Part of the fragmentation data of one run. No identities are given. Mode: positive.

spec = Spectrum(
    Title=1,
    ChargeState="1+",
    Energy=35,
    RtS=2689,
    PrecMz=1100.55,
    mass_to_charge=[387.41, 544.33, 824.30, 838.56, 937.33, 961.47, 985.76, 1017.60, 1021.94, 1062.94, 1065.61, 1068.64, 1071.61, 1078.20, 1082.07, 1083.74, 1085.17, 1087.61],
    rel=[7, 6, 7, 100, 6, 8, 9, 12, 7, 13, 6, 6, 7, 6, 19, 10, 14, 10]
)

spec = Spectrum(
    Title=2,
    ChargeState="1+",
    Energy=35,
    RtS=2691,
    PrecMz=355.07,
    mass_to_charge=[266.99, 284.92, 337.10, 339.10],
    rel=[100, 16, 4, 4]
)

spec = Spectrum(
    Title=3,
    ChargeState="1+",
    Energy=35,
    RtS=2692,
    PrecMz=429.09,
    mass_to_charge=[318.97, 341.05, 358.76, 410.37, 411.11],
    rel=[5, 100, 10, 4, 6]
)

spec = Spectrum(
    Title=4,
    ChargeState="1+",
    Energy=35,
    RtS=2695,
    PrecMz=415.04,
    mass_to_charge=[321.07, 327.08, 344.88, 396.19, 397.05, 399.20],
    rel=[2, 100, 10, 5, 16, 4]
)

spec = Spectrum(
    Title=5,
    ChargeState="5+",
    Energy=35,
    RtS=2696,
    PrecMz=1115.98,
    mass_to_charge=[943.34, 959.28, 964.93, 1043.31, 1066.25, 1086.25, 1094.68, 1097.20, 1099.14, 1099.97, 1103.75, 1224.41, 1229.53, 1286.34, 1319.49, 1334.65, 1343.75, 1385.84],
    rel=[45, 25, 36, 22, 33, 34, 32, 23, 23, 32, 100, 23, 27, 27, 24, 24, 54, 31]
)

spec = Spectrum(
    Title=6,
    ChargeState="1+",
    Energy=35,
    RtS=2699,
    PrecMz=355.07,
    mass_to_charge=[267.00, 284.99, 337.27, 339.11],
    rel=[100, 15, 4, 5]
)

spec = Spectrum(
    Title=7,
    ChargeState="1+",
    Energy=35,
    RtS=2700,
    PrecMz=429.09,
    mass_to_charge=[318.97, 341.14, 358.63, 410.23, 411.00],
    rel=[6, 100, 11, 3, 10]
)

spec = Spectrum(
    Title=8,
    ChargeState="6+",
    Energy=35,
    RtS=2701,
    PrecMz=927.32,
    mass_to_charge=[758.53, 812.89, 858.55, 890.48, 894.81, 898.29, 900.52, 903.90, 904.69, 908.95, 957.46, 980.91, 983.79, 1001.07, 1144.30, 1157.76, 1201.21, 1297.06],
    rel=[44, 37, 100, 43, 35, 38, 44, 89, 36, 77, 56, 30, 34, 46, 56, 85, 40, 36]
)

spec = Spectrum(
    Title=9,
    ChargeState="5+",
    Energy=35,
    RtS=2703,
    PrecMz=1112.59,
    mass_to_charge=[1053.34, 1095.33, 1171.53, 1196.56, 1201.85, 1220.30, 1221.20, 1224.85, 1225.70, 1253.36, 1254.00, 1259.31, 1296.70, 1297.56, 1323.12, 1418.31, 1437.67, 1480.87],
    rel=[60, 37, 34, 26, 62, 30, 27, 100, 52, 82, 38, 37, 31, 27, 28, 30, 41, 25]
)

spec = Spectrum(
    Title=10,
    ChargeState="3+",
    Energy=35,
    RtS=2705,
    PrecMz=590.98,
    mass_to_charge=[455.09, 477.05, 497.03, 528.08, 531.30, 532.01, 542.97, 545.10, 555.00, 560.45, 570.78, 572.33, 573.11, 579.10, 660.57, 733.90, 734.64, 814.22],
    rel=[12, 12, 13, 12, 13, 27, 44, 14, 28, 13, 31, 69, 100, 21, 16, 26, 16, 12]
)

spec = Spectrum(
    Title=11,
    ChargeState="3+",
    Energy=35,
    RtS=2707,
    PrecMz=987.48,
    mass_to_charge=[606.31, 624.39, 642.30, 914.44, 920.44, 1160.41, 1216.72, 1267.46, 1312.42],
    rel=[2, 7, 5, 5, 20, 100, 4, 3, 5]
)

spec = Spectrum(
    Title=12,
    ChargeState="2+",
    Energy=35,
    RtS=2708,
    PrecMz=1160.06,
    mass_to_charge=[742.45, 871.62, 899.50, 970.70, 998.56, 999.61, 1116.86, 1142.09, 1142.86, 1321.75, 1322.81, 1420.84, 1421.82, 1557.90, 1558.99, 1577.75, 1670.97, 1742.18],
    rel=[27, 21, 26, 14, 49, 17, 20, 20, 11, 100, 39, 38, 23, 63, 43, 14, 16, 14]
)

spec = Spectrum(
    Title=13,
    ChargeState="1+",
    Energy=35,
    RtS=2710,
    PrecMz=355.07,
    mass_to_charge=[267.05, 284.96, 337.06, 339.02],
    rel=[100, 16, 4, 6]
)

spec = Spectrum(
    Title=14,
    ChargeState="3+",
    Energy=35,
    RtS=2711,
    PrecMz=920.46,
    mass_to_charge=[544.43, 742.65, 779.71, 871.84, 881.86, 902.29, 903.12, 1061.20, 1151.86, 1160.36, 1161.10, 1175.98, 1216.75, 1217.36, 1267.53, 1322.01, 1322.96, 1420.82],
    rel=[6, 8, 8, 15, 5, 21, 5, 6, 10, 100, 47, 5, 5, 5, 41, 9, 10, 6]
)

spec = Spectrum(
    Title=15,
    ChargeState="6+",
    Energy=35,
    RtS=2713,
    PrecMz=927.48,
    mass_to_charge=[854.47, 858.41, 867.34, 882.43, 883.38, 890.72, 900.35, 903.93, 904.95, 908.87, 911.09, 1024.74, 1029.97, 1036.73, 1085.69, 1129.51, 1157.71, 1201.22],
    rel=[31, 42, 25, 29, 56, 60, 54, 100, 28, 79, 42, 32, 29, 53, 27, 31, 54, 28]
)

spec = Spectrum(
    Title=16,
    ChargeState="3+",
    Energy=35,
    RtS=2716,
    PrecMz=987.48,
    mass_to_charge=[606.41, 624.31, 642.35, 914.45, 920.33, 1160.43, 1216.67, 1217.32, 1267.42, 1312.56],
    rel=[3, 9, 6, 6, 19, 100, 2, 3, 3, 6]
)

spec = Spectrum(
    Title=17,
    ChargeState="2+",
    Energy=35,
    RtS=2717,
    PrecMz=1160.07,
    mass_to_charge=[742.39, 743.39, 871.61, 881.15, 899.50, 998.58, 999.56, 1117.06, 1142.13, 1142.89, 1321.67, 1322.63, 1420.94, 1430.87, 1557.89, 1558.83, 1577.82, 1671.98],
    rel=[26, 18, 30, 22, 27, 43, 18, 18, 42, 34, 100, 52, 56, 19, 75, 31, 18, 20]
)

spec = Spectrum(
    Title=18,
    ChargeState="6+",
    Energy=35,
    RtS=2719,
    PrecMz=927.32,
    mass_to_charge=[380.03, 758.61, 780.28, 858.59, 895.18, 898.01, 903.89, 906.72, 909.77, 964.18, 968.63, 1111.18, 1155.08, 1157.78, 1179.65, 1197.25, 1201.14, 1201.89],
    rel=[30, 47, 32, 37, 29, 35, 78, 30, 36, 36, 68, 69, 34, 45, 52, 39, 100, 40]
)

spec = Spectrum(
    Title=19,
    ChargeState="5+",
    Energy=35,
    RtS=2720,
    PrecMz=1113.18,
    mass_to_charge=[959.36, 1045.71, 1066.44, 1090.89, 1095.05, 1143.87, 1158.23, 1196.59, 1202.03, 1212.31, 1225.36, 1249.33, 1251.43, 1267.12, 1326.02, 1338.51, 1344.76, 1438.00],
    rel=[54, 47, 38, 44, 51, 38, 46, 48, 40, 45, 100, 41, 68, 41, 48, 48, 51, 76]
)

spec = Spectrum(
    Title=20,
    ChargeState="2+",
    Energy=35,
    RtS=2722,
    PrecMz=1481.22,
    mass_to_charge=[509.46, 624.33, 1068.86, 1158.85, 1322.02, 1322.99, 1378.30, 1423.90, 1424.91, 1444.65, 1450.86, 1481.43, 1611.83, 1640.28, 1670.95, 1742.21, 1802.81, 1872.98],
    rel=[36, 24, 31, 52, 34, 16, 61, 100, 33, 22, 25, 17, 17, 16, 39, 23, 56, 32]
)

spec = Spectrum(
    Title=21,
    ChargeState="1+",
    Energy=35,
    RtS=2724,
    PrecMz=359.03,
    mass_to_charge=[265.10, 268.03, 269.14, 270.02, 270.97, 288.41, 300.97, 314.87, 317.26, 317.99, 323.05, 327.03, 331.15, 339.01, 340.46, 341.10, 342.27, 358.69],
    rel=[3, 8, 18, 14, 6, 3, 2, 5, 3, 5, 4, 12, 3, 5, 16, 100, 4, 8]
)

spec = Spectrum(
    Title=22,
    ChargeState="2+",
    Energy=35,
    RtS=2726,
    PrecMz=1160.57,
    mass_to_charge=[742.52, 871.42, 899.62, 902.91, 998.54, 1117.13, 1124.87, 1142.53, 1321.82, 1322.70, 1420.57, 1421.60, 1557.95, 1559.03, 1577.77, 1742.04, 1743.17, 1911.00],
    rel=[27, 27, 59, 14, 54, 21, 17, 34, 100, 61, 33, 33, 64, 38, 25, 15, 14, 20]
)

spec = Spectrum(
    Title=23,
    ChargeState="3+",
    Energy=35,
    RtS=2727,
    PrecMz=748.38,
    mass_to_charge=[633.68, 663.91, 684.56, 685.28, 686.06, 688.71, 701.72, 704.20, 728.81, 729.87, 730.50, 731.20, 833.41, 906.91, 907.89, 970.78, 971.72, 1028.10],
    rel=[27, 26, 24, 69, 59, 32, 30, 36, 35, 100, 31, 31, 39, 92, 64, 23, 29, 27]
)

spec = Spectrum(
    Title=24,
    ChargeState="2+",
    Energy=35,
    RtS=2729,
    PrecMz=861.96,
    mass_to_charge=[694.86, 695.61, 728.41, 731.08, 754.49, 798.84, 814.85, 825.24, 840.91, 843.12, 843.93, 852.68, 896.48, 940.40, 995.52, 1292.90, 1389.91, 1421.08],
    rel=[7, 100, 4, 13, 6, 5, 5, 8, 7, 10, 10, 4, 6, 6, 6, 8, 5, 5]
)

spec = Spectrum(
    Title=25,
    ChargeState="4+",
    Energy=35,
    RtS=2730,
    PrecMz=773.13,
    mass_to_charge=[623.13, 636.78, 680.12, 681.11, 687.33, 713.49, 727.03, 735.19, 736.97, 739.96, 754.70, 755.58, 760.69, 850.67, 900.10, 912.22, 917.91, 1203.29],
    rel=[13, 16, 19, 21, 18, 22, 23, 17, 15, 14, 100, 69, 32, 36, 15, 21, 18, 25]
)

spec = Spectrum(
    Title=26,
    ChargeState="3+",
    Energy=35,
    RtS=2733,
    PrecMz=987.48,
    mass_to_charge=[624.43, 642.50, 914.49, 920.43, 968.95, 1160.39, 1216.94, 1267.88, 1312.05, 1312.69],
    rel=[6, 3, 5, 21, 2, 100, 5, 3, 2, 5]
)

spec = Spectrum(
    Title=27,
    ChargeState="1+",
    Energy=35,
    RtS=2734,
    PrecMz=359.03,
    mass_to_charge=[268.02, 268.98, 269.99, 270.93, 272.29, 287.01, 287.97, 299.09, 313.12, 317.51, 323.06, 326.96, 331.16, 341.00, 342.08, 342.92, 349.05],
    rel=[5, 12, 17, 9, 2, 4, 4, 3, 3, 6, 4, 13, 2, 100, 3, 5, 2]
)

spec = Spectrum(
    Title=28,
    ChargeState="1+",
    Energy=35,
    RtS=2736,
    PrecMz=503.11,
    mass_to_charge=[221.16, 265.11, 281.07, 298.71, 341.05, 388.24, 409.03, 415.15, 443.09, 443.95, 457.04, 459.12, 462.18, 483.16, 484.24, 485.11, 486.13, 502.79],
    rel=[8, 3, 100, 11, 15, 2, 4, 23, 3, 4, 3, 2, 2, 2, 12, 21, 3, 3]
)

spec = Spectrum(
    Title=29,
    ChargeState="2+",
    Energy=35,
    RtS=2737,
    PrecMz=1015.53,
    mass_to_charge=[530.29, 538.95, 655.55, 773.41, 774.13, 782.12, 782.74, 902.95, 931.71, 998.36, 1059.72, 1188.65, 1335.86, 1336.90, 1388.98, 1545.96, 1546.94, 1856.92],
    rel=[7, 14, 12, 30, 8, 100, 45, 7, 7, 26, 6, 7, 12, 5, 7, 13, 6, 6]
)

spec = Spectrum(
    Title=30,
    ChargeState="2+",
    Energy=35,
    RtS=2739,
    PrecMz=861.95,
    mass_to_charge=[685.55, 694.82, 695.69, 725.00, 730.89, 747.38, 748.13, 801.88, 804.56, 822.64, 825.36, 841.97, 843.43, 844.43, 897.50, 1056.21, 1129.80, 1292.84],
    rel=[24, 31, 86, 34, 46, 30, 26, 44, 30, 26, 73, 32, 100, 27, 26, 36, 29, 28]
)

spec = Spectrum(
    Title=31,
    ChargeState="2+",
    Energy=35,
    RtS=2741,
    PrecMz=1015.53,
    mass_to_charge=[538.85, 773.71, 782.01, 782.65, 903.62, 931.61, 951.91, 996.96, 998.18, 998.98, 1042.81, 1059.84, 1188.73, 1335.87, 1545.87, 1855.75, 1856.92, 1874.06],
    rel=[14, 39, 100, 40, 7, 5, 7, 5, 13, 22, 9, 6, 19, 8, 9, 7, 9, 7]
)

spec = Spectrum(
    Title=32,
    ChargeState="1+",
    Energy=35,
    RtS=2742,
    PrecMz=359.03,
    mass_to_charge=[264.94, 268.05, 269.09, 270.03, 271.06, 287.27, 288.00, 313.10, 314.80, 322.93, 327.08, 330.15, 340.98, 342.11, 343.19, 358.96],
    rel=[2, 6, 14, 15, 6, 3, 2, 2, 4, 4, 8, 3, 100, 4, 3, 8]
)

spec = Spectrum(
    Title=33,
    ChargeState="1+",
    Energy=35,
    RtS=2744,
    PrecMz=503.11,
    mass_to_charge=[221.10, 265.19, 281.10, 298.66, 340.97, 367.02, 388.95, 415.15, 443.18, 456.84, 459.14, 466.26, 467.03, 483.17, 484.41, 485.14, 486.24, 502.86],
    rel=[7, 3, 100, 12, 10, 4, 3, 26, 3, 4, 5, 3, 6, 5, 12, 21, 4, 3]
)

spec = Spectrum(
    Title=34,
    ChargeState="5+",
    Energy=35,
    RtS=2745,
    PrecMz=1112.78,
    mass_to_charge=[1023.68, 1053.18, 1072.29, 1092.36, 1094.30, 1139.07, 1166.97, 1175.56, 1201.28, 1201.99, 1219.97, 1220.88, 1225.24, 1249.10, 1253.44, 1301.15, 1328.37, 1344.14],
    rel=[28, 47, 26, 34, 38, 38, 22, 23, 37, 57, 36, 24, 100, 40, 22, 25, 26, 31]
)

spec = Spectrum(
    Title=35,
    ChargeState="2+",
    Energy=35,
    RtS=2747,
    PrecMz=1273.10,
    mass_to_charge=[858.11, 977.85, 1099.90, 1172.73, 1174.35, 1201.67, 1234.48, 1239.98, 1250.38, 1255.56, 1256.52, 1259.50, 1336.62, 1469.90, 1557.12, 1557.90, 1726.77, 1960.54],
    rel=[51, 43, 62, 76, 35, 78, 40, 69, 59, 100, 45, 34, 50, 58, 51, 54, 66, 49]
)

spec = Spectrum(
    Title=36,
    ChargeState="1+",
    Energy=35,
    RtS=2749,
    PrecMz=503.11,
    mass_to_charge=[221.08, 264.90, 281.17, 298.42, 341.12, 389.01, 407.00, 415.23, 443.13, 444.09, 457.10, 458.05, 464.35, 465.18, 466.90, 483.09, 484.31, 485.05],
    rel=[9, 4, 100, 9, 12, 4, 3, 25, 3, 4, 4, 2, 3, 2, 3, 3, 6, 21]
)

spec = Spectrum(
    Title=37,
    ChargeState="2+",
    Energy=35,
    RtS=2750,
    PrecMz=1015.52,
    mass_to_charge=[538.82, 598.97, 773.49, 782.17, 900.61, 944.17, 969.75, 980.43, 988.45, 994.30, 996.70, 997.89, 998.94, 1078.58, 1226.70, 1335.96, 1547.18, 1856.07],
    rel=[15, 10, 40, 100, 12, 13, 9, 12, 16, 10, 15, 21, 17, 14, 9, 16, 9, 9]
)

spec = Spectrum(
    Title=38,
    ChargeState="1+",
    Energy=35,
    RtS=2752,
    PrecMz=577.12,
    mass_to_charge=[221.05, 281.25, 355.18, 415.17, 462.98, 480.99, 489.18, 505.37, 517.27, 518.06, 532.06, 533.05, 541.10, 545.45, 556.78, 558.47, 559.12, 559.79],
    rel=[28, 24, 26, 20, 41, 19, 14, 13, 21, 26, 13, 14, 29, 13, 17, 43, 100, 21]
)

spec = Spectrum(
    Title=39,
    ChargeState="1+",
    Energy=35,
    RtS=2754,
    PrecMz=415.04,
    mass_to_charge=[321.03, 326.99, 344.23, 344.99, 369.00, 396.30, 397.05, 399.03],
    rel=[2, 100, 4, 11, 2, 9, 12, 4]
)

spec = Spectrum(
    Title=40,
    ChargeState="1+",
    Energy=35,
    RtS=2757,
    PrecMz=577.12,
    mass_to_charge=[221.22, 281.12, 355.22, 385.06, 415.10, 462.97, 482.69, 489.11, 517.19, 517.96, 533.39, 535.85, 540.74, 541.35, 556.42, 557.14, 558.39, 559.14],
    rel=[16, 14, 32, 8, 16, 17, 15, 14, 26, 21, 18, 9, 10, 12, 11, 10, 48, 100]
)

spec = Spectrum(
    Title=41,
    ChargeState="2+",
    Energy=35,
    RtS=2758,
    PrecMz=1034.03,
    mass_to_charge=[939.06, 945.48, 950.41, 958.09, 970.90, 981.78, 987.12, 990.20, 997.56, 1012.31, 1015.53, 1016.24, 1017.77, 1019.04, 1019.74, 1066.71, 1156.83, 1515.85],
    rel=[13, 19, 21, 19, 31, 33, 16, 14, 18, 15, 27, 23, 20, 21, 30, 20, 30, 100]
)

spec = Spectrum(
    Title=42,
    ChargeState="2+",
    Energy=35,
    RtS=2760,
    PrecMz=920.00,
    mass_to_charge=[478.31, 763.26, 798.97, 805.38, 843.54, 883.63, 884.62, 894.53, 897.81, 899.06, 901.24, 901.93, 903.67, 908.26, 969.04, 1160.18, 1161.08, 1343.99],
    rel=[35, 37, 27, 25, 30, 35, 33, 37, 47, 36, 100, 39, 24, 33, 34, 36, 37, 28]
)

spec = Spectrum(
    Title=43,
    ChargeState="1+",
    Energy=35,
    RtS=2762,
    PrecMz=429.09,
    mass_to_charge=[318.99, 341.07, 358.56, 410.21, 411.06],
    rel=[7, 100, 13, 3, 6]
)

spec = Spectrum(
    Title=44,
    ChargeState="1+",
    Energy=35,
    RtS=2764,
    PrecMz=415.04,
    mass_to_charge=[326.98, 344.06, 344.93, 396.41, 397.14, 399.12],
    rel=[100, 2, 12, 9, 11, 6]
)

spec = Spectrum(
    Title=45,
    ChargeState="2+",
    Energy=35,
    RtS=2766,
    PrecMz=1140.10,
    mass_to_charge=[897.78, 954.35, 977.67, 1013.33, 1034.80, 1071.31, 1084.74, 1107.78, 1113.29, 1117.64, 1121.58, 1122.71, 1123.65, 1165.42, 1388.82, 1391.22, 1470.99, 1869.51],
    rel=[32, 38, 31, 44, 60, 44, 46, 41, 46, 34, 51, 100, 33, 53, 28, 28, 28, 28]
)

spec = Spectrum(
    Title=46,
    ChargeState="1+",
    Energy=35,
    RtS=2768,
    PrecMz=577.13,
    mass_to_charge=[221.15, 281.05, 355.12, 415.14, 440.92, 462.93, 483.00, 488.95, 517.76, 531.43, 532.89, 535.88, 540.92, 557.18, 558.42, 559.06, 560.02, 561.17],
    rel=[32, 18, 30, 35, 19, 20, 14, 16, 29, 11, 23, 14, 34, 12, 39, 100, 34, 12]
)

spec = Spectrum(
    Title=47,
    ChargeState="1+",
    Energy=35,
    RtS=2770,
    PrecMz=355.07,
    mass_to_charge=[266.97, 268.85, 284.96, 337.14, 339.12],
    rel=[100, 2, 14, 4, 4]
)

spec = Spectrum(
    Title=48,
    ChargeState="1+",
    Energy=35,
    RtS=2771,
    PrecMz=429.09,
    mass_to_charge=[318.95, 341.04, 358.12, 358.78, 410.94],
    rel=[6, 100, 4, 8, 11]
)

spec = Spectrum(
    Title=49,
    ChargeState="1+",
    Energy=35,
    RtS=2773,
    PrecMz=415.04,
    mass_to_charge=[327.13, 344.29, 344.95, 396.40, 397.17, 399.15, 414.88],
    rel=[100, 5, 7, 6, 8, 4, 2]
)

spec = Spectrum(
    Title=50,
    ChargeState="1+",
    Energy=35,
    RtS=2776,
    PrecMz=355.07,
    mass_to_charge=[266.99, 285.00, 337.13, 339.20],
    rel=[100, 18, 3, 3]
)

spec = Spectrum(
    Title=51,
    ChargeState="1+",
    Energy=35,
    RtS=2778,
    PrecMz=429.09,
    mass_to_charge=[318.96, 341.03, 357.97, 358.87, 410.18, 411.00],
    rel=[5, 100, 6, 7, 3, 7]
)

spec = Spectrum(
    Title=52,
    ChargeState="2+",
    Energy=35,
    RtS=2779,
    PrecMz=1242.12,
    mass_to_charge=[871.50, 1004.31, 1022.36, 1023.30, 1092.52, 1133.60, 1150.67, 1205.64, 1206.75, 1224.78, 1261.67, 1333.87, 1391.78, 1461.66, 1462.91, 1554.97, 1612.53, 1614.14],
    rel=[100, 13, 82, 20, 18, 31, 20, 44, 18, 20, 20, 44, 23, 54, 16, 15, 53, 13]
)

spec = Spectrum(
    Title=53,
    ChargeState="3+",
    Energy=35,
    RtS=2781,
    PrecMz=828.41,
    mass_to_charge=[436.44, 567.55, 790.36, 792.26, 798.12, 809.95, 810.72, 885.68, 959.29, 985.25, 994.58, 995.23, 1050.99, 1051.61, 1107.83, 1169.17, 1205.87, 1462.17],
    rel=[25, 22, 18, 23, 21, 34, 62, 89, 74, 18, 100, 24, 35, 27, 31, 18, 20, 19]
)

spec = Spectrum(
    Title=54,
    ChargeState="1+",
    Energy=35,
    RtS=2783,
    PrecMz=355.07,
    mass_to_charge=[267.05, 269.10, 284.47, 285.09, 337.13, 339.13],
    rel=[100, 2, 3, 14, 4, 4]
)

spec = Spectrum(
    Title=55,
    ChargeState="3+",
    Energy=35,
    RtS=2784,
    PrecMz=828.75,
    mass_to_charge=[512.00, 567.53, 639.65, 714.56, 769.48, 770.46, 778.37, 807.79, 810.52, 811.40, 885.51, 886.38, 959.08, 994.59, 995.35, 999.00, 1051.56, 1108.16],
    rel=[33, 23, 23, 29, 52, 29, 22, 23, 100, 47, 36, 28, 49, 52, 69, 23, 63, 33]
)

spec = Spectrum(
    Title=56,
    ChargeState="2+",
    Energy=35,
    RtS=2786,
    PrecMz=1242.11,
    mass_to_charge=[801.57, 871.41, 1022.52, 1026.27, 1092.44, 1107.78, 1117.65, 1150.54, 1215.22, 1216.09, 1217.91, 1220.59, 1261.79, 1334.27, 1461.72, 1462.54, 1612.67, 1767.46],
    rel=[30, 100, 59, 43, 47, 54, 32, 95, 28, 66, 35, 47, 25, 44, 80, 49, 26, 31]
)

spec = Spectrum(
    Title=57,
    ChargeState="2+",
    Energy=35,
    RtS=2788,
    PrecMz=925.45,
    mass_to_charge=[395.45, 466.48, 594.03, 650.45, 779.78, 810.83, 838.44, 880.04, 907.46, 994.52, 1125.54, 1273.76, 1296.44, 1359.84, 1367.62, 1438.54, 1455.66, 1602.82],
    rel=[33, 44, 29, 32, 32, 100, 62, 40, 42, 65, 76, 30, 38, 78, 46, 42, 35, 38]
)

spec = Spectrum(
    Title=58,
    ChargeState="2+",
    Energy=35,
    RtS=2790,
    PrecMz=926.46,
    mass_to_charge=[395.44, 594.18, 810.62, 838.62, 880.55, 889.89, 906.07, 907.70, 977.55, 994.57, 995.60, 1125.62, 1127.39, 1272.69, 1273.80, 1359.63, 1360.97, 1437.72],
    rel=[57, 51, 59, 47, 50, 46, 57, 54, 49, 76, 46, 91, 46, 100, 49, 79, 62, 56]
)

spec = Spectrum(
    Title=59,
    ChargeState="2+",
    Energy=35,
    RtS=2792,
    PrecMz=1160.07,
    mass_to_charge=[742.51, 744.59, 951.27, 968.41, 980.04, 1071.97, 1102.76, 1115.72, 1116.80, 1124.23, 1127.89, 1132.27, 1138.92, 1141.71, 1142.51, 1321.79, 1420.66, 1742.05],
    rel=[27, 18, 14, 20, 21, 16, 22, 31, 16, 25, 36, 25, 28, 100, 75, 35, 20, 44]
)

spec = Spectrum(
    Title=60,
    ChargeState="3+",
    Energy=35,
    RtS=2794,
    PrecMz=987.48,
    mass_to_charge=[562.42, 624.31, 642.49, 850.81, 872.92, 902.56, 914.69, 920.50, 921.44, 949.92, 969.42, 977.68, 1160.37, 1216.96, 1226.78, 1267.37, 1268.04, 1393.70],
    rel=[4, 11, 3, 2, 2, 3, 12, 22, 4, 4, 5, 2, 100, 3, 3, 3, 3, 3]
)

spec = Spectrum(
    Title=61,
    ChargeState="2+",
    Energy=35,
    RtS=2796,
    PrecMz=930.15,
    mass_to_charge=[755.85, 793.27, 801.19, 883.88, 886.26, 907.17, 908.37, 911.08, 911.80, 998.96, 1033.54, 1063.08, 1079.22, 1096.32, 1130.16, 1161.77, 1181.85, 1327.61],
    rel=[40, 44, 100, 56, 64, 58, 54, 39, 100, 98, 85, 54, 84, 55, 42, 72, 53, 60]
)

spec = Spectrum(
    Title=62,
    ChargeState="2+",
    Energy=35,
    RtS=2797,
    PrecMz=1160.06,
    mass_to_charge=[685.39, 742.62, 899.39, 910.59, 982.75, 998.66, 1067.80, 1110.32, 1116.67, 1123.64, 1129.49, 1141.79, 1160.08, 1321.79, 1420.83, 1558.32, 1797.92, 1911.02],
    rel=[42, 34, 35, 27, 27, 40, 38, 37, 30, 27, 37, 43, 50, 98, 100, 61, 32, 47]
)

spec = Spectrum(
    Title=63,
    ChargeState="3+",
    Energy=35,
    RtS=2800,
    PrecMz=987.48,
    mass_to_charge=[624.48, 642.29, 851.95, 867.89, 914.41, 920.56, 928.82, 942.71, 969.37, 973.27, 1051.92, 1110.23, 1158.73, 1160.19, 1160.97, 1216.68, 1217.62, 1312.46],
    rel=[11, 6, 3, 4, 3, 38, 4, 4, 5, 4, 3, 2, 3, 58, 100, 6, 3, 5]
)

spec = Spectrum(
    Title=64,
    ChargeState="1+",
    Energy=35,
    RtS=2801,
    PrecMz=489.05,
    mass_to_charge=[374.97, 394.32, 394.96, 401.08, 417.31, 418.40, 427.06, 429.02, 430.00, 443.07, 444.96, 446.12, 453.19, 469.03, 470.20, 471.00, 472.20, 489.02],
    rel=[4, 3, 4, 100, 2, 5, 2, 5, 5, 5, 4, 2, 5, 5, 7, 29, 3, 3]
)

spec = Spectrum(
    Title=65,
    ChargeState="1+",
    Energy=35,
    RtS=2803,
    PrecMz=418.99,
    mass_to_charge=[324.90, 327.99, 329.04, 330.03, 331.12, 332.73, 347.83, 358.87, 360.06, 372.25, 373.15, 374.58, 383.09, 399.17, 400.47, 401.12, 402.18, 403.04],
    rel=[14, 8, 21, 32, 13, 6, 8, 10, 6, 7, 8, 7, 6, 7, 40, 100, 7, 17]
)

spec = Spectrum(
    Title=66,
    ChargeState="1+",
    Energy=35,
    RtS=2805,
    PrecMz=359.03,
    mass_to_charge=[264.98, 268.10, 269.07, 270.12, 271.11, 287.11, 300.14, 312.94, 314.28, 315.13, 317.94, 323.11, 327.07, 339.25, 340.43, 341.10, 342.30, 343.00],
    rel=[2, 5, 14, 24, 6, 2, 2, 2, 4, 4, 4, 4, 9, 3, 11, 100, 3, 3]
)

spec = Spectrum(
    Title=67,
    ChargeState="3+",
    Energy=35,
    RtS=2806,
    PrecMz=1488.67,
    mass_to_charge=[994.85, 1461.91, 1488.39, 1505.88],
    rel=[41, 100, 33, 83]
)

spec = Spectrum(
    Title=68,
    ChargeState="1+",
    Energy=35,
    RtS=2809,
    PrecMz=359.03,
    mass_to_charge=[265.00, 268.11, 269.11, 270.10, 271.05, 286.98, 287.89, 288.94, 315.05, 317.27, 318.17, 322.73, 327.10, 338.94, 340.37, 341.06, 342.18, 359.17],
    rel=[4, 9, 19, 22, 8, 3, 3, 5, 5, 3, 3, 3, 7, 3, 15, 100, 5, 5]
)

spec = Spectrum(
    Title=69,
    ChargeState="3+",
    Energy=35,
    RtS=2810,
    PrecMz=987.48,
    mass_to_charge=[440.34, 510.80, 624.46, 642.38, 873.62, 914.42, 920.47, 966.95, 968.43, 969.76, 975.59, 1037.30, 1160.15, 1160.77, 1208.88, 1216.95, 1266.88, 1267.48],
    rel=[2, 3, 6, 3, 2, 12, 18, 2, 3, 12, 3, 3, 100, 37, 3, 11, 3, 4]
)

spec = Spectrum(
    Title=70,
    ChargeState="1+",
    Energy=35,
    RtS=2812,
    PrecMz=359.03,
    mass_to_charge=[264.95, 268.05, 269.12, 270.01, 271.08, 287.02, 313.15, 315.22, 317.67, 323.04, 326.97, 338.03, 338.88, 340.98, 342.30, 343.18, 358.97],
    rel=[3, 3, 15, 21, 7, 2, 2, 4, 5, 3, 11, 2, 2, 100, 3, 2, 5]
)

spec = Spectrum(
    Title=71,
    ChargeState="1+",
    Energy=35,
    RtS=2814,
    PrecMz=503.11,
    mass_to_charge=[221.17, 281.02, 298.19, 299.08, 327.08, 341.04, 358.79, 384.54, 389.08, 409.03, 415.14, 443.12, 444.04, 456.84, 466.74, 483.03, 484.35, 485.25],
    rel=[11, 100, 6, 3, 2, 18, 3, 2, 3, 3, 26, 5, 4, 3, 5, 4, 7, 19]
)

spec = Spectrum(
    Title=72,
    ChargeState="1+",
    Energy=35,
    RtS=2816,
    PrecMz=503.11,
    mass_to_charge=[221.14, 265.07, 281.07, 298.22, 298.91, 341.12, 358.48, 384.98, 389.15, 415.08, 441.19, 443.97, 466.80, 482.24, 483.16, 484.16, 484.94, 485.79],
    rel=[7, 5, 100, 3, 7, 12, 3, 6, 4, 27, 3, 5, 3, 3, 3, 5, 17, 4]
)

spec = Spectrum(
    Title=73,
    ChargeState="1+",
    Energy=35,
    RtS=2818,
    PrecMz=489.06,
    mass_to_charge=[362.69, 375.10, 395.26, 401.05, 429.23, 430.08, 445.14, 447.40, 453.00, 470.36, 471.15, 472.18, 488.84],
    rel=[2, 8, 6, 100, 3, 2, 2, 2, 4, 15, 22, 2, 5]
)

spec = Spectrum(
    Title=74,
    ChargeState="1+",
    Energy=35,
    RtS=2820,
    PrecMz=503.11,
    mass_to_charge=[221.07, 265.07, 281.09, 298.65, 341.08, 385.13, 409.08, 410.18, 415.22, 440.08, 443.08, 444.04, 459.15, 467.18, 482.59, 484.30, 485.16, 502.79],
    rel=[7, 3, 100, 10, 7, 5, 3, 2, 24, 2, 4, 2, 6, 2, 3, 4, 23, 3]
)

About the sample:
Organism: Homo sapiens
Mass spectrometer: Thermo LTQ XL
Fraction: gel slice N
Material: sweat
Treatment: exercise on treadmill
Method: gel loaded with 2ug_Protein
Sample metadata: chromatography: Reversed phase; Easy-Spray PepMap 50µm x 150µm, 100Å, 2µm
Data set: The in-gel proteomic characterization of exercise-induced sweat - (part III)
